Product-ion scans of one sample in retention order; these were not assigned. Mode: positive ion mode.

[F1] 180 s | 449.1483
260.9925;7 337.0236;54 393.0862;100
449.1478;17

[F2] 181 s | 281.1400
148.0592;5 163.0945;3 164.1009;3
173.0788;2 174.0850;2 188.0898;7
189.0961;7 205.1051;18 206.1112;20
220.1161;46 221.1221;100 248.1109;4
249.1170;11

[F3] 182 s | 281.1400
148.1284;4 205.0930;16 206.1192;16
220.1052;8 221.0930;18 248.1288;47
249.0956;100 263.1626;9

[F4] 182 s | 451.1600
117.0100;3 135.0206;3 165.0312;16
175.0154;6 231.0782;7 260.9922;2
275.0677;4 313.1201;5 321.0289;6
331.1305;100 338.0281;2 339.0399;13
350.9821;4 369.1826;7 377.0914;41
387.1933;52 394.0901;4 395.1015;95
433.1542;48 451.1641;41

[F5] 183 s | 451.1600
331.1468;3 383.0424;2 387.1989;31
394.1752;11 395.0962;100 433.1375;27

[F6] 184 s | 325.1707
108.9740;20 116.0753;3 184.1960;3
249.2846;3 250.2381;3 251.0389;2
262.0572;100 265.1841;3 280.0729;83
281.2231;2 282.2497;3 283.0910;3
289.2852;3 292.1214;4 293.2072;5
307.0818;37 308.1041;4

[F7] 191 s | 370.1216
149.9768;3 156.0169;7 157.1723;3
167.1302;2 202.0681;2 281.1195;3
294.0789;13 311.2540;51 312.2428;22
322.1355;100 338.0841;34 351.1058;2
352.2186;5 353.1945;6 370.1174;83

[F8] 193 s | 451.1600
117.0100;3 135.0205;3 147.0207;2
165.0310;16 175.0153;6 181.0257;2
231.0779;8 275.0674;4 313.1196;4
321.0285;6 331.1302;100 339.0393;15
369.1823;8 377.0912;40 387.1931;55
395.1014;87 433.1538;52 451.1641;41

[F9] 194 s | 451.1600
331.0962;4 339.0329;2 377.0574;2
387.1455;63 394.1047;2 395.0748;100
395.7497;3 433.0993;51

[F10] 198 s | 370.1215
156.1690;6 157.0937;3 167.0697;2
202.0808;3 225.1271;9 294.0388;18
311.2396;10 312.2156;6 322.1941;100
338.0899;41 352.3074;4 353.2237;4

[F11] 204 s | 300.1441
160.1285;15 167.2029;7 198.1635;6
199.1116;7 212.1707;11 224.2135;8
225.2534;9 226.1561;21 237.2341;30
239.2089;11 240.1818;7 241.1168;6
242.0162;7 244.2732;8 254.1183;8
255.1669;10 264.1485;26 268.2368;79
269.2729;62 272.2487;6 282.1005;100
283.1448;70

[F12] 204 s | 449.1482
147.1161;2 260.9923;17 329.1143;4
337.0233;59 393.0860;100 449.1448;18

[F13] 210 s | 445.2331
271.1585;20 277.1297;8 305.3235;6
333.1656;18 347.1589;10 361.2301;6
363.0140;20 385.1095;35 387.3007;17
389.2028;11 399.1978;11 401.1938;7
402.3477;8 403.1753;23 409.2024;10
410.1675;7 413.1197;22 427.1706;68
428.2626;100 429.1714;99 436.7651;16
437.3771;13

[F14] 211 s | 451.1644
331.1879;5 387.1437;55 395.0552;100
433.1171;46 442.1174;2

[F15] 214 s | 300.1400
160.1589;28 182.9362;7 198.1367;5
227.2013;6 237.2436;6 239.2151;4
240.2861;23 241.2343;13 253.2523;4
254.2328;7 255.1497;14 256.2492;5
257.2800;10 258.1950;12 259.1597;10
264.1619;6 265.2489;10 268.2015;39
272.2007;15 281.1854;10 282.2835;100
283.1552;71

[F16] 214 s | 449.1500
140.1069;4 253.0789;4 260.9925;11
329.1170;2 337.0232;34 392.1095;5
393.0851;100

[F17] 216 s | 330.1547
145.1043;10 186.0580;16 258.0976;2
330.1550;100

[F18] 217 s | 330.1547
145.1576;17 175.0690;16 186.1074;41
211.0283;13 213.1739;11 248.1337;10
253.1295;10 254.0359;19 255.1824;10
258.0581;15 268.3156;27 270.1356;64
271.0132;23 272.2215;22 273.1692;10
284.1530;13 294.2153;19 295.0878;12
298.1388;13 302.2076;11 312.3104;100
313.1763;99

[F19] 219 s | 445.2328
271.2355;16 325.0792;3 333.0924;3
341.0308;4 343.2379;3 360.2107;3
363.0056;5 385.1638;12 387.0816;12
389.1357;3 391.3732;4 399.1589;3
401.1729;7 404.2504;4 409.1049;5
410.3421;4 413.2024;7 427.3784;36
428.2995;100 429.1461;35 436.2729;5
436.9500;3

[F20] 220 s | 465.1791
331.1438;4 377.1642;3 387.1935;63
409.1196;41 433.1260;100 433.7895;4

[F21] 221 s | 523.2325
191.1337;3 211.0896;6 371.1261;3
393.1601;3 403.2011;4 437.9923;3
448.0761;5 449.1720;4 458.8341;16
459.9313;5 463.1159;25 464.5234;7
465.2383;100 467.2362;4 475.3746;3
479.1804;7 487.1961;8 491.5259;5
505.1548;26 506.1444;9 514.6265;11
515.7603;3

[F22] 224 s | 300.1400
144.8894;7 160.1526;59 172.1084;7
200.1867;8 226.2218;14 228.2230;11
240.0945;24 240.9557;11 242.2692;12
243.2205;7 244.1742;5 254.1026;20
257.2841;19 258.0546;14 259.0569;8
264.1340;17 265.1290;6 268.2891;16
272.2580;15 281.1761;26 282.1465;100
283.2580;61

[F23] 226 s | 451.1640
331.1003;5 377.1378;2 387.2015;55
394.2783;3 395.0811;100 395.6852;3
433.1603;48

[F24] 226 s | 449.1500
181.0623;4 260.9926;14 269.1299;14
337.0237;41 353.1875;7 371.1968;8
392.1102;13 393.0838;100 399.1477;4

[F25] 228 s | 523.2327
137.1106;2 211.0529;4 304.7440;2
415.0871;4 435.9867;2 443.3886;3
444.2218;4 446.0128;2 458.8225;8
463.0769;23 464.0198;2 465.1554;100
467.2234;2 484.9709;3 505.3427;7
506.3023;5 514.6924;22 517.7657;4
523.2277;48

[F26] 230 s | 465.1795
331.1284;4 377.0697;3 387.1648;67
408.2552;2 409.0934;34 433.0970;100
433.7496;3

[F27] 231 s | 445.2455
121.1000;8 133.0858;21 165.0901;13
192.8948;8 231.9775;8 253.1946;24
271.2054;76 300.1428;16 315.1812;9
316.1829;23 339.9890;8 350.8846;9
362.8644;7 416.2076;13 445.2405;100

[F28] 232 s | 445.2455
253.2935;3 271.2228;16 333.1643;2
363.1285;3 385.2117;4 387.0761;3
399.3027;3 409.1578;3 413.3084;2
426.4304;4 427.2890;40 428.2806;100
429.0758;12 436.8023;5

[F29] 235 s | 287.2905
104.0505;10 128.0475;11 147.1024;100
177.1647;2 201.0394;11 202.0746;8
227.1784;3 259.1950;2 269.1377;10

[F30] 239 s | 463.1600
275.0080;18 351.0395;20 407.1019;100

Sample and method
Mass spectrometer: LTQ Velos ETD
This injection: method: LC-MS/MS lipidomics, positive mode; run type: pooled QC
Data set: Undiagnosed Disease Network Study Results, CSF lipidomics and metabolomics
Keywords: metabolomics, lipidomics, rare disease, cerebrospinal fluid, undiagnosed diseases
